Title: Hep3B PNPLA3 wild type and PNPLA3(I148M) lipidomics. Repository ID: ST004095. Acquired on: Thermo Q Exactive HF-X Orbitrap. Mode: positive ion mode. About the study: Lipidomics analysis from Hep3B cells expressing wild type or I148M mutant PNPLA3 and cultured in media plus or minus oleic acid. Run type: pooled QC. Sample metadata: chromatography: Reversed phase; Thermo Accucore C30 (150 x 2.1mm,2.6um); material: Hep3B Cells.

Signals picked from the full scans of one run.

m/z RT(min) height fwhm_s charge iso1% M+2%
1629.4902 20.50 5.7e6 4 1 128 -
552.5062 20.50 4.4e6 6 - - -
857.6991 20.50 3.4e6 3 1 48 -
901.8573 20.50 1.7e6 6 - - -
658.5946 20.50 1.6e6 18 - - -
730.6550 20.50 9.2e5 6 - - -
815.7077 20.51 3.2e6 5 - - -
816.7119 20.51 3.2e6 5 - - -
1885.6191 20.51 1.2e6 4 - - -
1824.6029 20.53 6.1e6 6 1 60 -
724.6044 20.53 1.5e6 8 - - -
1034.8733 20.55 7.7e6 5 1 75 30
1939.6608 20.55 6.9e6 4 1 125 108
999.7769 20.55 6.3e6 5 1 57 36
703.6245 20.55 5.2e6 22 - - -
961.8214 20.55 3.8e6 5 1 78 -
1020.8931 20.55 3.2e6 4 - - -
1849.6151 20.55 2.4e6 5 1 147 -
969.9571 20.55 2.2e6 4 - - -
1835.5990 20.55 2.1e6 7 1 100 -
244.7073 20.55 2.0e6 5 - - -
1019.8765 20.55 1.8e6 5 - - -
1876.6364 20.55 1.1e6 5 - - -
244.7144 20.56 1.4e6 5 - - -
973.7617 20.58 6.0e6 4 1 54 43
1861.6137 20.58 4.7e6 7 1 141 98
935.8050 20.58 3.8e6 4 1 85 -
994.8774 20.58 3.4e6 4 - - -
985.8814 20.58 2.6e6 22 - - -
993.8613 20.58 2.6e6 8 - - -
700.6055 20.58 1.6e6 5 - - -
238.4545 20.58 1.3e6 3 - - -
600.4673 20.58 1.1e6 5 - - -
653.5499 20.59 5.6e6 5 1 44 -
745.6563 20.59 5.5e6 20 - - -
947.7454 20.59 3.1e6 5 - - -
723.5999 20.59 2.3e6 20 - - -
668.6161 20.59 2.1e6 22 - - -
729.6563 20.59 1.7e6 8 - - -
238.2035 20.59 1.6e6 3 - - -
238.2102 20.59 1.2e6 3 - - -
931.7724 20.60 7.8e6 4 - - -
702.5373 20.60 1.2e6 5 - - -
628.4990 20.60 9.8e5 9 - - -
923.7443 20.62 6.7e6 5 - - -
966.8490 20.62 4.2e6 4 - - -
1793.5585 20.64 6.8e6 4 - - -
944.8598 20.64 4.5e6 5 - - -
911.8180 20.65 6.4e6 5 - - -
895.9259 20.65 6.2e6 6 - - -
943.8436 20.65 5.3e6 5 - - -
225.6994 20.65 5.1e6 6 - - -
225.7063 20.65 4.5e6 6 - - -
225.9505 20.65 3.4e6 6 - - -
1785.5801 20.67 6.9e6 5 1 92 -
886.7913 20.67 3.0e6 5 - - -
225.9568 20.67 3.0e6 5 - - -
884.4380 20.70 8.2e6 5 - - -
885.4545 20.70 6.0e6 5 3 83 -
870.2517 20.70 4.9e6 5 - - -
302.7905 20.70 3.7e6 9 - - -
219.4471 20.70 3.0e6 5 - - -
219.2020 20.71 3.2e6 9 - - -
631.5641 20.71 3.2e6 9 - - -
843.5751 20.74 7.8e6 5 - - -
858.0880 20.74 7.5e6 3 - - -
219.1960 20.74 3.4e6 6 - - -
212.6977 20.74 2.9e6 5 - - -
212.9433 20.74 2.4e6 4 - - -
549.4875 20.76 7.1e6 7 - - -
1716.5150 20.76 2.8e6 5 - - -
817.8890 20.77 2.4e6 5 - - -
979.8501 20.79 7.5e6 5 - - -
523.4714 20.79 5.2e6 5 - - -
575.5028 20.79 5.0e6 9 - - -
629.5499 20.79 4.7e6 7 1 48 -
1663.4819 20.79 4.0e6 5 1 95 -
606.5531 20.79 3.7e6 7 - - -
206.1886 20.79 1.8e6 4 - - -
914.8169 20.80 7.1e6 5 1 70 -
550.4905 20.80 4.6e6 5 - - -
881.8014 20.80 3.9e6 4 - - -
601.5190 20.80 3.7e6 6 - - -
992.8642 20.80 3.1e6 6 1 82 -
1671.5372 20.80 3.1e6 6 1 118 68
1697.5543 20.82 7.9e6 6 1 106 65
958.8442 20.82 4.3e6 5 1 70 -
274.2736 20.82 2.7e6 23 - - -
923.7450 20.82 2.5e6 6 1 84 -
1030.8797 20.82 2.1e6 16 - - -
313.3207 20.82 1.9e6 23 - - -
1723.5681 20.83 7.1e6 5 1 96 66
932.8271 20.83 5.5e6 14 1 66 -
576.5066 20.83 2.6e6 7 - - -
897.7299 20.83 2.2e6 5 - - -
888.8003 20.85 8.1e6 6 1 68 -
1775.5996 20.85 4.5e6 13 1 153 81
1839.6347 20.85 3.8e6 5 1 131 80
985.8187 20.86 7.8e6 5 1 66 -
681.5821 20.86 2.6e6 5 - - -
